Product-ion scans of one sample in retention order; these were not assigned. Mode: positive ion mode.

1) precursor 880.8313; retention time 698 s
{"data": [[246.947, 15], [286.004, 15], [311.314, 15], [324.183, 15], [326.390, 15], [327.407, 14], [350.360, 19], [381.727, 16], [532.613, 15], [534.741, 38], [577.503, 41], [579.535, 100], [607.569, 40], [837.693, 15]]}

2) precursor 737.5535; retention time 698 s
{"data": [[135.887, 42], [158.101, 45], [191.193, 42], [212.260, 42], [334.377, 49], [361.298, 54], [402.223, 45], [437.515, 42], [564.549, 100], [600.734, 42], [625.739, 46], [665.078, 46], [706.654, 45], [721.132, 45]]}

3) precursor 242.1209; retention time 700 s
{"data": [[44.982, 18], [64.013, 6], [65.037, 21], [78.981, 14], [80.055, 12], [91.050, 11], [93.056, 11], [106.065, 100], [106.141, 7], [123.109, 9], [157.077, 6], [166.037, 6], [166.932, 8], [242.121, 20]]}

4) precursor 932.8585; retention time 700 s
{"data": [[45.044, 24], [92.120, 12], [95.079, 17], [109.094, 13], [577.502, 32], [603.529, 54], [603.595, 23], [604.543, 13], [605.540, 100], [631.566, 54], [633.581, 99], [636.974, 11], [659.600, 57], [661.620, 11]]}

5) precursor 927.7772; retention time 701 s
{"data": [[46.041, 4], [164.949, 3], [237.002, 3], [351.696, 3], [360.748, 4], [420.057, 4], [425.947, 3], [426.483, 5], [575.590, 3], [749.408, 3], [753.962, 4], [802.055, 3], [924.379, 3], [927.779, 100]]}

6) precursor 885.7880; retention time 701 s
{"data": [[57.073, 2], [106.000, 2], [471.180, 2], [577.203, 2], [579.540, 2], [585.499, 1], [601.507, 10], [629.552, 5], [652.839, 2], [694.658, 3], [739.945, 2], [769.657, 2], [794.357, 7], [885.784, 100]]}

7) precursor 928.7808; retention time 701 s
{"data": [[116.888, 3], [135.820, 2], [139.099, 2], [281.967, 2], [315.318, 3], [329.732, 3], [421.210, 4], [435.702, 3], [500.451, 3], [588.115, 3], [779.442, 3], [807.992, 8], [866.233, 3], [928.780, 100]]}

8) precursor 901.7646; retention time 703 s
{"data": [[84.035, 8], [174.869, 8], [193.907, 7], [244.219, 9], [264.242, 10], [309.764, 8], [471.324, 7], [601.508, 13], [622.054, 23], [657.457, 6], [681.684, 8], [775.774, 7], [816.050, 7], [901.772, 100]]}

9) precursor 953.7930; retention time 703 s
{"data": [[232.165, 100], [232.213, 23], [362.398, 9], [404.392, 7], [465.077, 11], [513.487, 6], [607.548, 18], [630.303, 10], [693.487, 7], [757.381, 11], [863.107, 7], [885.796, 14], [905.034, 7], [953.783, 85]]}

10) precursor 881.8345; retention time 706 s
{"data": [[71.084, 31], [83.089, 13], [95.092, 10], [124.129, 23], [551.506, 22], [551.543, 16], [552.500, 78], [579.523, 60], [580.526, 81], [581.624, 13], [607.569, 53], [608.561, 100], [609.169, 11], [881.844, 21]]}

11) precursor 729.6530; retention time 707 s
{"data": [[135.114, 2], [137.126, 3], [150.052, 2], [153.869, 2], [248.267, 3], [287.290, 5], [289.286, 2], [338.655, 5], [361.305, 41], [435.067, 2], [674.011, 2], [729.650, 100]]}

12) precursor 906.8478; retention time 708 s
{"data": [[41.065, 12], [55.053, 24], [165.025, 36], [577.517, 23], [605.559, 100], [606.032, 14], [606.152, 14], [606.552, 11], [606.648, 11], [606.897, 20], [607.581, 32], [633.580, 35], [637.925, 14], [889.667, 12]]}

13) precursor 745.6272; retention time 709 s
{"data": [[115.915, 49], [145.975, 100], [392.285, 52], [405.316, 58], [443.688, 61], [450.686, 77], [465.781, 59], [474.153, 50], [511.161, 57], [548.142, 55], [552.719, 69], [650.786, 52], [689.052, 48], [726.396, 51]]}

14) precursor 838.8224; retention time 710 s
{"data": [[57.036, 10], [114.079, 6], [273.193, 15], [481.992, 12], [537.524, 12], [551.509, 11], [565.553, 100], [565.650, 9], [566.549, 12], [579.550, 13], [591.630, 7], [639.670, 11], [681.803, 6], [773.574, 9]]}

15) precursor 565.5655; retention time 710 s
{"data": [[43.055, 22], [73.945, 16], [85.105, 32], [97.103, 22], [97.130, 14], [98.054, 19], [120.993, 17], [272.752, 27], [282.278, 100], [299.298, 48], [309.325, 42], [310.311, 47], [315.747, 14], [325.312, 17]]}

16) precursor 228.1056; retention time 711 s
{"data": [[66.045, 8], [67.055, 8], [78.031, 18], [80.892, 5], [92.046, 13], [92.078, 6], [93.052, 35], [106.063, 100], [132.027, 6], [168.042, 20], [168.122, 5], [173.036, 5], [207.818, 5], [216.794, 5]]}

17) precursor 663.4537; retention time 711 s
{"data": [[59.051, 14], [243.735, 6], [327.056, 16], [372.374, 13], [388.913, 6], [495.269, 100], [496.261, 26], [498.241, 7], [551.318, 72], [551.659, 7], [552.319, 7], [607.374, 34], [607.444, 7], [663.446, 61]]}

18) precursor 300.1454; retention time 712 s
{"data": [[45.030, 7], [76.917, 7], [92.051, 14], [93.056, 18], [102.860, 5], [106.065, 100], [106.959, 22], [119.003, 11], [150.039, 17], [179.081, 5], [211.240, 6], [253.041, 6], [253.727, 6]]}

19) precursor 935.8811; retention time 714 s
{"data": [[45.046, 17], [552.509, 26], [577.530, 33], [578.512, 25], [605.545, 73], [606.561, 60], [607.560, 30], [608.564, 53], [633.584, 29], [634.584, 66], [636.603, 67], [661.612, 76], [662.615, 100], [935.882, 21]]}

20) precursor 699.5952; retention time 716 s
{"data": [[57.070, 46], [71.087, 57], [85.100, 60], [99.114, 24], [105.002, 100], [111.115, 54], [113.136, 20], [123.011, 28], [143.009, 20], [269.286, 29], [375.293, 21], [379.993, 22], [429.304, 19], [454.379, 32]]}

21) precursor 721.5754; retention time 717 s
{"data": [[228.101, 10], [330.076, 4], [347.279, 7], [382.122, 4], [397.270, 46], [397.332, 5], [397.426, 4], [398.262, 8], [476.358, 4], [515.049, 4], [598.684, 6], [614.952, 4], [688.719, 4], [721.575, 100]]}

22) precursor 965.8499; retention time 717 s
{"data": [[52.006, 6], [170.041, 6], [185.886, 8], [423.227, 6], [474.089, 6], [677.026, 6], [704.990, 6], [705.142, 6], [715.628, 7], [847.865, 5], [876.760, 6], [915.673, 7], [919.373, 8], [965.844, 100]]}

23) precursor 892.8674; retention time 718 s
{"data": [[57.071, 6], [58.072, 4], [85.101, 7], [309.309, 8], [451.966, 7], [563.533, 36], [565.545, 18], [589.606, 6], [593.582, 7], [607.602, 4], [619.598, 100], [620.613, 6], [633.581, 5], [647.633, 5]]}

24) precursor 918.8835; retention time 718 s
{"data": [[109.098, 25], [127.107, 15], [563.534, 44], [589.551, 17], [590.908, 17], [591.554, 32], [591.609, 15], [593.591, 40], [614.664, 23], [619.592, 44], [621.611, 17], [631.587, 18], [645.617, 100], [647.610, 15]]}

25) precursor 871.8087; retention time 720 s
{"data": [[226.948, 4], [229.996, 4], [297.196, 4], [352.839, 4], [420.502, 4], [497.313, 4], [561.031, 4], [585.402, 4], [586.017, 3], [600.513, 10], [615.594, 4], [806.486, 4], [869.596, 4], [871.809, 100]]}

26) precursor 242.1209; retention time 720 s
{"data": [[78.030, 9], [80.045, 28], [80.068, 11], [93.058, 44], [93.988, 12], [96.950, 6], [104.998, 19], [106.064, 100], [107.063, 6], [113.997, 10], [114.023, 5], [166.025, 25], [168.044, 44], [221.052, 6]]}

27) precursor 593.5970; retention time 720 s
{"data": [[57.036, 10], [57.068, 24], [71.087, 46], [85.101, 29], [178.178, 9], [263.985, 7], [281.282, 16], [309.333, 13], [310.318, 100], [311.320, 12], [320.357, 8], [327.339, 26], [403.445, 8], [593.592, 27]]}

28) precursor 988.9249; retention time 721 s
{"data": [[71.083, 17], [245.226, 16], [266.252, 16], [577.517, 33], [603.545, 30], [605.545, 26], [631.573, 26], [659.589, 22], [663.630, 29], [687.630, 34], [689.648, 100], [691.649, 16], [715.653, 42], [988.916, 51]]}

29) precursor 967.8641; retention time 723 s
{"data": [[107.860, 9], [175.060, 9], [266.310, 10], [301.020, 10], [348.825, 9], [422.471, 9], [536.837, 10], [539.795, 9], [685.152, 11], [685.632, 14], [711.600, 9], [774.670, 8], [807.236, 8], [967.857, 100]]}

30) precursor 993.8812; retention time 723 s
{"data": [[80.994, 7], [210.914, 7], [402.707, 9], [409.105, 7], [538.773, 16], [538.827, 10], [543.043, 7], [662.653, 9], [668.622, 7], [878.343, 8], [911.975, 7], [912.513, 7], [947.653, 10], [993.869, 100]]}

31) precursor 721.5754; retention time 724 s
{"data": [[59.061, 7], [233.031, 7], [273.961, 6], [296.889, 9], [347.280, 7], [397.270, 67], [398.374, 9], [411.121, 8], [469.851, 12], [483.656, 7], [517.843, 7], [571.573, 7], [713.344, 9], [721.575, 100]]}

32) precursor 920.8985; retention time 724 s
{"data": [[57.068, 14], [83.082, 10], [169.189, 6], [307.302, 8], [563.519, 7], [591.576, 9], [593.580, 21], [619.608, 15], [621.614, 19], [621.695, 7], [633.543, 8], [647.633, 100], [647.800, 9], [661.605, 20]]}

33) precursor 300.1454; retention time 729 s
{"data": [[40.032, 17], [45.022, 9], [66.041, 7], [78.038, 24], [79.058, 32], [93.056, 77], [93.089, 8], [106.065, 100], [108.973, 9], [150.039, 8], [162.072, 13], [222.045, 11], [282.132, 9], [300.143, 47]]}

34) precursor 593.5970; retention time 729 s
{"data": [[45.006, 4], [123.111, 5], [136.968, 12], [223.158, 4], [309.327, 17], [310.311, 100], [313.946, 5], [327.328, 40], [352.968, 4], [428.405, 9], [464.136, 6], [500.423, 5], [567.734, 4], [582.723, 4]]}

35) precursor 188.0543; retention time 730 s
{"data": [[55.019, 9], [65.044, 29], [67.042, 26], [78.035, 9], [80.047, 11], [85.906, 11], [92.050, 9], [93.054, 100], [101.050, 9], [173.172, 11]]}

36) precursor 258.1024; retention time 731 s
{"data": [[55.053, 14], [58.067, 28], [67.040, 18], [67.068, 7], [80.048, 9], [91.056, 16], [93.058, 28], [106.064, 100], [108.084, 10], [150.040, 10], [166.058, 16], [182.051, 13], [199.096, 7], [211.265, 8]]}

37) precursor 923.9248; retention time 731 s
{"data": [[147.188, 100], [243.098, 60], [255.083, 96], [323.759, 56], [359.897, 89], [379.854, 58], [537.529, 66], [543.954, 53], [594.546, 54], [619.419, 53], [628.170, 60], [650.654, 88], [684.503, 51], [808.479, 83]]}

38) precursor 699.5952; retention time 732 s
{"data": [[57.073, 22], [70.070, 21], [71.090, 100], [83.085, 38], [85.104, 52], [97.099, 34], [105.002, 85], [111.119, 19], [113.138, 60], [123.004, 61], [155.181, 21], [253.294, 37], [422.510, 22], [429.304, 52]]}

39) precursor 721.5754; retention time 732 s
{"data": [[59.061, 19], [133.087, 8], [165.961, 5], [240.909, 6], [307.946, 5], [373.205, 6], [397.272, 36], [400.681, 5], [430.491, 26], [535.482, 14], [570.282, 6], [615.780, 6], [630.347, 5], [721.579, 100]]}

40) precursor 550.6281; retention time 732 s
{"data": [[267.292, 10], [298.296, 5], [332.709, 5], [336.385, 7], [339.787, 7], [368.338, 8], [386.747, 7], [395.740, 6], [421.481, 4], [433.062, 5], [516.523, 9], [516.576, 6], [534.841, 5], [550.624, 100]]}

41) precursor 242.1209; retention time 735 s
{"data": [[78.035, 12], [79.053, 15], [93.057, 10], [106.063, 100], [107.074, 5], [119.093, 4], [167.039, 8]]}

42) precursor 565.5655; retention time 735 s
{"data": [[49.968, 15], [58.057, 24], [71.967, 16], [121.048, 20], [121.073, 23], [133.083, 20], [205.881, 16], [224.749, 18], [282.279, 59], [299.307, 22], [309.324, 29], [309.381, 16], [310.313, 100], [518.967, 16]]}

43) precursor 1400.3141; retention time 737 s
{"data": [[69.068, 30], [81.067, 100], [83.083, 51], [97.101, 32], [109.104, 98], [123.105, 39], [124.115, 52], [135.115, 78], [137.131, 69], [150.146, 28], [219.204, 40], [246.217, 27], [627.588, 27], [825.755, 31]]}

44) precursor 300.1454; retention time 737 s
{"data": [[45.034, 25], [93.056, 28], [106.065, 100], [108.084, 5], [134.996, 8], [180.077, 12], [252.083, 6], [282.147, 4]]}

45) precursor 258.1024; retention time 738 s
{"data": [[55.058, 46], [58.065, 32], [64.931, 10], [87.002, 11], [106.062, 100], [107.068, 11], [108.096, 19], [118.996, 13], [132.143, 10], [170.139, 10], [181.811, 12], [213.055, 20], [240.111, 11], [256.176, 14]]}

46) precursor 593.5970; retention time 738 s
{"data": [[107.086, 15], [236.103, 11], [305.823, 10], [309.320, 34], [310.314, 100], [310.371, 10], [319.884, 10], [327.336, 37], [403.467, 18], [404.380, 9], [419.019, 17], [498.746, 13], [523.373, 9], [564.932, 9]]}

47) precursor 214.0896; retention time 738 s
{"data": [[50.910, 10], [79.057, 33], [80.949, 13], [91.874, 10], [93.063, 40], [97.986, 12], [106.066, 100], [138.991, 12], [150.038, 17], [155.863, 11], [159.808, 10], [165.023, 10], [188.179, 12], [205.774, 10]]}

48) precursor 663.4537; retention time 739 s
{"data": [[179.095, 11], [242.099, 14], [266.717, 10], [323.057, 10], [386.234, 10], [392.453, 16], [431.969, 9], [495.260, 100], [495.514, 19], [548.144, 18], [551.335, 43], [551.443, 17], [551.494, 16], [607.384, 69]]}

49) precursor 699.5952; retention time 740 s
{"data": [[57.069, 29], [62.989, 30], [69.068, 24], [71.089, 38], [82.946, 20], [85.101, 100], [104.998, 80], [107.016, 29], [111.112, 29], [111.144, 16], [123.010, 28], [127.149, 33], [357.287, 16], [429.301, 16]]}

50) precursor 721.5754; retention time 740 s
{"data": [[59.062, 27], [68.957, 7], [94.123, 6], [191.121, 6], [286.811, 7], [389.945, 7], [397.270, 100], [397.349, 21], [397.394, 6], [398.279, 19], [432.960, 9], [495.271, 10], [589.941, 7], [721.583, 78]]}

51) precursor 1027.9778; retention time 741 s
{"data": [[95.085, 11], [109.105, 15], [135.111, 17], [205.194, 9], [219.216, 7], [233.228, 10], [681.676, 10], [695.698, 35], [707.686, 9], [739.707, 35], [778.771, 7], [983.987, 100], [984.995, 17], [1027.973, 28]]}

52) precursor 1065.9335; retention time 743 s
{"data": [[110.941, 59], [279.167, 96], [357.102, 57], [363.240, 43], [486.869, 65], [503.008, 49], [539.007, 100], [592.763, 43], [609.409, 45], [823.207, 44], [864.912, 51], [932.138, 51], [1033.729, 67], [1039.073, 83]]}

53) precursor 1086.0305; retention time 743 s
{"data": [[45.041, 24], [59.062, 100], [59.082, 18], [65.944, 7], [288.683, 6], [386.899, 7], [423.449, 11], [490.297, 20], [559.783, 7], [590.807, 7], [812.484, 8], [942.725, 8], [967.471, 7], [1031.283, 12]]}

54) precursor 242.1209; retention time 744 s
{"data": [[55.011, 4], [67.933, 11], [67.955, 4], [77.036, 8], [77.053, 7], [93.055, 4], [95.095, 4], [96.943, 5], [103.092, 5], [106.064, 100], [106.103, 6], [160.189, 4], [196.073, 30], [196.107, 9]]}

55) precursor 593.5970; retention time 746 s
{"data": [[44.051, 10], [113.106, 6], [128.939, 6], [178.826, 6], [202.915, 8], [240.294, 7], [309.334, 48], [310.309, 100], [312.976, 8], [327.337, 28], [430.227, 10], [476.968, 7], [557.108, 6], [580.187, 11]]}

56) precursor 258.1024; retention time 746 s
{"data": [[58.066, 63], [89.970, 29], [93.060, 51], [93.103, 16], [93.995, 21], [106.064, 100], [106.095, 27], [133.012, 88], [142.144, 11], [172.091, 33], [172.122, 23], [191.980, 12], [198.902, 15], [201.870, 11]]}

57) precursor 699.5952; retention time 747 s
{"data": [[57.071, 25], [71.084, 11], [73.028, 7], [83.082, 8], [85.103, 28], [89.009, 11], [97.102, 49], [105.001, 100], [123.011, 6], [125.136, 11], [339.274, 7], [357.281, 12], [357.376, 8], [699.593, 7]]}

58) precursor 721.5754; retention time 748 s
{"data": [[42.041, 9], [59.061, 41], [59.087, 6], [180.003, 6], [335.817, 7], [351.793, 6], [366.224, 6], [397.280, 22], [432.040, 6], [499.935, 6], [530.268, 6], [579.805, 7], [653.469, 9], [721.575, 100]]}

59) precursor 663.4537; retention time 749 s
{"data": [[195.126, 15], [227.218, 13], [274.192, 23], [277.236, 13], [350.361, 13], [495.267, 94], [495.348, 18], [532.346, 15], [542.788, 14], [551.341, 100], [551.389, 34], [573.606, 13], [607.384, 46], [611.537, 12]]}

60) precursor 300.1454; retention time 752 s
{"data": [[73.068, 10], [80.052, 11], [93.055, 23], [93.993, 12], [106.063, 100], [106.095, 21], [108.974, 6], [119.002, 7], [147.024, 6], [150.040, 6], [165.036, 10], [209.067, 9], [266.195, 6], [300.150, 39]]}

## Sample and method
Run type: pooled QC
Method: Q-TOF LC-MS/MS positive mode
Dataset: Metabolomics Workbench ST000331 - GNPS - Effects of Zinc on GI tract metabolites (Part 2: Prostate)
Keywords: Metabolomics Workbench, ST000331, Metabolomics
